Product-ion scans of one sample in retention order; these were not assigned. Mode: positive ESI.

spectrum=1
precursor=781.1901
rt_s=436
m/z & Rel. Int. \\
167.0342 & 2 \\
223.0482 & 3 \\
224.0482 & 2 \\
225.0319 & 2 \\
283.0339 & 1 \\
284.9964 & 4 \\
286.0007 & 2 \\
286.9957 & 1 \\
299.0511 & 5 \\
300.0500 & 5 \\
301.0483 & 3 \\
341.0119 & 2 \\
355.0609 & 11 \\
356.0617 & 8 \\
357.0595 & 9 \\
358.0601 & 3 \\
359.0197 & 4 \\
359.0554 & 2 \\
360.0204 & 4 \\
361.0179 & 4 \\
371.0937 & 3 \\
372.0960 & 1 \\
373.0888 & 3 \\
374.0895 & 1 \\
429.0824 & 2 \\
430.0828 & 2 \\
431.0837 & 2 \\
781.1910 & 100 \\

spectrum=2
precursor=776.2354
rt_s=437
m/z & Rel. Int. \\
149.0223 & 6 \\
167.0350 & 9 \\
223.0463 & 30 \\
224.0468 & 6 \\
225.0264 & 14 \\
239.0809 & 5 \\
266.9884 & 6 \\
281.0366 & 14 \\
284.9979 & 19 \\
285.9963 & 6 \\
297.0709 & 11 \\
299.0505 & 51 \\
300.0511 & 16 \\
301.0466 & 9 \\
341.0083 & 8 \\
355.0611 & 100 \\
356.0617 & 34 \\
357.0606 & 18 \\
359.0197 & 35 \\
360.0202 & 11 \\
361.0188 & 9 \\
371.0930 & 37 \\
372.0925 & 12 \\
373.0888 & 10 \\
415.0292 & 8 \\
429.0842 & 20 \\
430.0802 & 14 \\
445.1175 & 6 \\

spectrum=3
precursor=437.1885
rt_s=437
m/z & Rel. Int. \\
105.0437 & 3 \\
114.1013 & 3 \\
237.0910 & 3 \\
435.1901 & 5 \\
437.1880 & 100 \\

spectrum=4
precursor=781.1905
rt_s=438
m/z & Rel. Int. \\
73.0128 & 1 \\
167.0347 & 2 \\
223.0472 & 5 \\
224.0480 & 2 \\
225.0282 & 3 \\
282.0409 & 1 \\
284.9986 & 5 \\
285.9968 & 2 \\
286.9971 & 2 \\
298.0727 & 2 \\
299.0515 & 7 \\
300.0510 & 4 \\
301.0489 & 4 \\
302.0506 & 1 \\
355.0612 & 9 \\
356.0610 & 7 \\
357.0606 & 10 \\
358.0607 & 3 \\
359.0216 & 5 \\
360.0227 & 3 \\
361.0169 & 4 \\
371.0918 & 4 \\
372.0937 & 2 \\
374.0919 & 2 \\
429.0774 & 2 \\
430.0834 & 2 \\
431.0818 & 3 \\
781.1902 & 100 \\

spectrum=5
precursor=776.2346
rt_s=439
m/z & Rel. Int. \\
149.0240 & 6 \\
167.0343 & 7 \\
223.0479 & 23 \\
224.0488 & 7 \\
225.0250 & 10 \\
239.0804 & 6 \\
266.9848 & 9 \\
281.0377 & 11 \\
284.9980 & 26 \\
297.0728 & 13 \\
299.0496 & 50 \\
300.0497 & 13 \\
301.0453 & 9 \\
341.0103 & 10 \\
355.0605 & 100 \\
356.0617 & 40 \\
357.0570 & 16 \\
359.0198 & 37 \\
359.0581 & 5 \\
360.0214 & 10 \\
361.0193 & 7 \\
371.0933 & 27 \\
372.0965 & 11 \\
373.0844 & 7 \\
415.0332 & 6 \\
429.0819 & 15 \\
430.0823 & 12 \\
503.1055 & 4 \\

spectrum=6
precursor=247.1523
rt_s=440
m/z & Rel. Int. \\
83.0289 & 9 \\
98.0317 & 3 \\
107.0319 & 10 \\
120.0547 & 7 \\
124.0612 & 100 \\
125.0639 & 4 \\
148.0641 & 19 \\
154.0535 & 4 \\
165.0911 & 11 \\
189.0951 & 3 \\

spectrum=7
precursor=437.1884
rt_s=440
m/z & Rel. Int. \\
111.0530 & 4 \\
123.0157 & 6 \\
171.0418 & 4 \\
231.0079 & 4 \\
267.0988 & 5 \\
268.0980 & 4 \\
435.2171 & 5 \\
435.2605 & 3 \\
437.1876 & 100 \\

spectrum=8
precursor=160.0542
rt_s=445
m/z & Rel. Int. \\
115.0270 & 30 \\
117.0298 & 14 \\
118.0338 & 11 \\
130.0396 & 100 \\
131.0433 & 11 \\
132.0549 & 15 \\
142.0413 & 11 \\
143.0500 & 21 \\
160.0521 & 35 \\

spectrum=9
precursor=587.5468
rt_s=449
m/z & Rel. Int. \\
80.9155 & 3 \\
437.1887 & 10 \\
438.1930 & 3 \\
558.0173 & 4 \\
585.3174 & 2 \\
585.5038 & 3 \\
587.5475 & 100 \\

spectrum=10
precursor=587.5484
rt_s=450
m/z & Rel. Int. \\
424.1249 & 3 \\
437.1875 & 11 \\
558.0161 & 5 \\
587.5471 & 100 \\

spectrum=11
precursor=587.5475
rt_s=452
m/z & Rel. Int. \\
80.9175 & 4 \\
184.8666 & 4 \\
437.1893 & 8 \\
438.1908 & 5 \\
475.9809 & 4 \\
558.0134 & 9 \\
587.5476 & 100 \\

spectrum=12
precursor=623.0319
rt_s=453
m/z & Rel. Int. \\
289.9303 & 7 \\
331.9437 & 11 \\
351.9532 & 6 \\
393.9645 & 20 \\
413.9710 & 13 \\
415.9673 & 12 \\
455.9819 & 18 \\
457.9785 & 6 \\
475.9902 & 23 \\
477.9853 & 38 \\
478.9871 & 5 \\
540.0035 & 100 \\
541.0041 & 8 \\
558.0143 & 28 \\
623.0306 & 99 \\

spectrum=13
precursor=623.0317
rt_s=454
m/z & Rel. Int. \\
269.9250 & 5 \\
289.9310 & 6 \\
290.9142 & 4 \\
331.9435 & 10 \\
351.9525 & 7 \\
353.9499 & 5 \\
373.9574 & 5 \\
393.9630 & 18 \\
395.9601 & 5 \\
413.9691 & 10 \\
415.9673 & 12 \\
455.9828 & 18 \\
457.9784 & 5 \\
475.9904 & 21 \\
477.9856 & 36 \\
478.9814 & 4 \\
540.0040 & 100 \\
541.0064 & 9 \\
558.0149 & 28 \\
623.0325 & 90 \\

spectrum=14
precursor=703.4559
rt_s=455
m/z & Rel. Int. \\
190.8840 & 3 \\
194.9875 & 3 \\
355.0645 & 4 \\
356.0594 & 3 \\
603.5200 & 2 \\
701.4083 & 6 \\
701.4703 & 3 \\
701.5615 & 3 \\
703.4559 & 100 \\

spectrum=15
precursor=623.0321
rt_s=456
m/z & Rel. Int. \\
289.9302 & 7 \\
290.9156 & 4 \\
291.9258 & 4 \\
311.9367 & 4 \\
331.9438 & 13 \\
351.9521 & 9 \\
353.9490 & 4 \\
373.9551 & 4 \\
393.9647 & 25 \\
395.9586 & 4 \\
413.9693 & 13 \\
415.9659 & 13 \\
455.9825 & 21 \\
457.9806 & 8 \\
475.9893 & 23 \\
477.9861 & 37 \\
540.0034 & 100 \\
541.0074 & 9 \\
558.0145 & 31 \\
623.0314 & 91 \\

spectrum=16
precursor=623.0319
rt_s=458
m/z & Rel. Int. \\
289.9305 & 8 \\
331.9447 & 11 \\
333.9393 & 5 \\
351.9520 & 9 \\
353.9466 & 6 \\
373.9558 & 5 \\
393.9631 & 24 \\
395.9623 & 4 \\
413.9706 & 18 \\
415.9652 & 14 \\
455.9829 & 21 \\
457.9771 & 7 \\
475.9906 & 23 \\
477.9858 & 43 \\
540.0045 & 100 \\
541.0078 & 10 \\
558.0160 & 38 \\
623.0318 & 99 \\

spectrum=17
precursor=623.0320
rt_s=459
m/z & Rel. Int. \\
125.9659 & 5 \\
269.9226 & 5 \\
287.9351 & 4 \\
289.9308 & 8 \\
291.9246 & 4 \\
331.9443 & 15 \\
351.9523 & 9 \\
373.9558 & 5 \\
393.9646 & 23 \\
395.9579 & 4 \\
413.9694 & 15 \\
415.9649 & 13 \\
455.9842 & 19 \\
457.9780 & 7 \\
475.9905 & 23 \\
477.9855 & 42 \\
540.0042 & 99 \\
541.0034 & 11 \\
558.0153 & 30 \\
623.0316 & 100 \\

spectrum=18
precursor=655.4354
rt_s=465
m/z & Rel. Int. \\
158.9409 & 4 \\
184.8662 & 4 \\
226.9354 & 4 \\
283.2506 & 12 \\
311.2825 & 16 \\
418.2385 & 4 \\
445.2650 & 28 \\
446.2712 & 12 \\
460.2890 & 93 \\
461.2911 & 23 \\
653.2723 & 5 \\
653.4547 & 4 \\
655.4355 & 100 \\

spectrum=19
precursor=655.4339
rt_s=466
m/z & Rel. Int. \\
82.9115 & 4 \\
90.9472 & 4 \\
107.9434 & 4 \\
255.1244 & 4 \\
283.2525 & 10 \\
311.2852 & 9 \\
417.2373 & 7 \\
445.2678 & 31 \\
446.2650 & 6 \\
460.2893 & 97 \\
461.2932 & 43 \\
655.4307 & 100 \\

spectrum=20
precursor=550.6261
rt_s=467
m/z & Rel. Int. \\
90.9457 & 6 \\
193.0659 & 6 \\
270.2272 & 16 \\
298.3312 & 7 \\
550.6269 & 100 \\

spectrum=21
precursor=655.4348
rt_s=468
m/z & Rel. Int. \\
90.9466 & 5 \\
207.9367 & 4 \\
271.1073 & 4 \\
283.2460 & 11 \\
297.2674 & 10 \\
311.2862 & 5 \\
445.2650 & 29 \\
446.2765 & 4 \\
460.2897 & 90 \\
461.2953 & 42 \\
462.3112 & 6 \\
655.4356 & 100 \\

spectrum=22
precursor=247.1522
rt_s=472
m/z & Rel. Int. \\
83.0296 & 3 \\
107.0319 & 13 \\
120.0541 & 4 \\
124.0613 & 100 \\
125.0633 & 6 \\
148.0639 & 27 \\
149.0665 & 2 \\
165.0913 & 11 \\
189.0924 & 2 \\

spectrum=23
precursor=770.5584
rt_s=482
m/z & Rel. Int. \\
80.9169 & 6 \\
198.9551 & 14 \\
211.0722 & 6 \\
226.9319 & 6 \\
283.2518 & 74 \\
284.2526 & 23 \\
311.2839 & 100 \\
312.2908 & 22 \\
340.3094 & 28 \\
341.3166 & 10 \\
368.3439 & 29 \\
369.3471 & 13 \\
380.3055 & 6 \\
408.3393 & 8 \\
646.5757 & 7 \\
647.5776 & 11 \\
767.4828 & 18 \\
770.5644 & 64 \\

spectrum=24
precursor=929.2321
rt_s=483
m/z & Rel. Int. \\
223.0466 & 7 \\
224.0471 & 3 \\
226.9345 & 6 \\
239.0786 & 7 \\
266.9866 & 4 \\
283.0339 & 4 \\
285.0071 & 5 \\
297.0712 & 4 \\
299.0530 & 11 \\
300.0530 & 5 \\
301.0489 & 4 \\
355.0610 & 30 \\
356.0644 & 16 \\
357.0574 & 14 \\
358.0535 & 3 \\
359.0187 & 12 \\
360.0200 & 6 \\
361.0155 & 6 \\
371.0913 & 7 \\
372.0932 & 7 \\
373.0840 & 10 \\
429.0782 & 7 \\
430.0815 & 7 \\
431.0789 & 10 \\
445.1166 & 4 \\
925.4944 & 4 \\
929.2277 & 100 \\

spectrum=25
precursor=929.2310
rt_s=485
m/z & Rel. Int. \\
216.9062 & 5 \\
223.0488 & 8 \\
282.0417 & 7 \\
297.0740 & 5 \\
299.0500 & 10 \\
300.0525 & 4 \\
301.0459 & 4 \\
355.0594 & 25 \\
356.0633 & 18 \\
357.0598 & 12 \\
359.0237 & 8 \\
360.0222 & 7 \\
361.0157 & 4 \\
371.0938 & 8 \\
372.0977 & 5 \\
373.0939 & 9 \\
429.0808 & 9 \\
431.0718 & 6 \\
929.2308 & 100 \\

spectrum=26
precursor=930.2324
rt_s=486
m/z & Rel. Int. \\
283.2522 & 5 \\
299.0484 & 9 \\
343.0073 & 5 \\
355.0560 & 7 \\
356.0654 & 6 \\
357.0509 & 6 \\
359.0240 & 4 \\
360.0170 & 9 \\
361.0127 & 5 \\
371.0918 & 5 \\
372.0920 & 5 \\
373.0920 & 9 \\
374.0880 & 6 \\
429.0767 & 7 \\
431.0818 & 4 \\
432.0788 & 8 \\
930.2326 & 100 \\

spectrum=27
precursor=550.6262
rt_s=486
m/z & Rel. Int. \\
298.3378 & 5 \\
550.6289 & 100 \\

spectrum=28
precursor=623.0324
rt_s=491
m/z & Rel. Int. \\
125.9675 & 4 \\
167.9809 & 4 \\
287.9371 & 6 \\
289.9306 & 8 \\
309.9420 & 4 \\
331.9467 & 13 \\
351.9517 & 6 \\
353.9466 & 4 \\
393.9619 & 19 \\
413.9687 & 14 \\
415.9688 & 9 \\
455.9835 & 22 \\
457.9864 & 6 \\
475.9890 & 22 \\
477.9860 & 43 \\
540.0046 & 100 \\
541.0109 & 11 \\
558.0157 & 30 \\
623.0322 & 96 \\

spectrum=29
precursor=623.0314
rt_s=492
m/z & Rel. Int. \\
287.9356 & 5 \\
289.9325 & 6 \\
291.9252 & 5 \\
329.9514 & 6 \\
331.9457 & 13 \\
351.9525 & 12 \\
353.9465 & 5 \\
373.9605 & 6 \\
393.9656 & 20 \\
394.9637 & 5 \\
395.9601 & 4 \\
413.9700 & 15 \\
415.9660 & 18 \\
416.9552 & 5 \\
455.9822 & 20 \\
457.9816 & 6 \\
475.9890 & 21 \\
477.9840 & 36 \\
540.0031 & 100 \\
541.0091 & 10 \\
558.0193 & 25 \\
559.0235 & 5 \\
623.0313 & 96 \\

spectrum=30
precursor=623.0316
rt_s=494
m/z & Rel. Int. \\
267.9242 & 5 \\
287.9328 & 5 \\
289.9325 & 6 \\
331.9449 & 8 \\
351.9502 & 9 \\
353.9479 & 6 \\
393.9643 & 21 \\
413.9715 & 15 \\
415.9666 & 18 \\
416.9613 & 4 \\
455.9818 & 18 \\
457.9793 & 5 \\
475.9926 & 17 \\
477.9866 & 29 \\
478.9809 & 5 \\
540.0040 & 100 \\
541.0063 & 9 \\
558.0150 & 36 \\
559.0155 & 5 \\
623.0319 & 98 \\

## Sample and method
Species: Micrococcus sp.
MS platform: impact HD
Extract: SPE HLB, 100% MeOH elution
Setting: human skin isolate
Medium: TSB
Material: culture extract of skin isolate
Data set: Human Skin Microbiome Isolates
Tags: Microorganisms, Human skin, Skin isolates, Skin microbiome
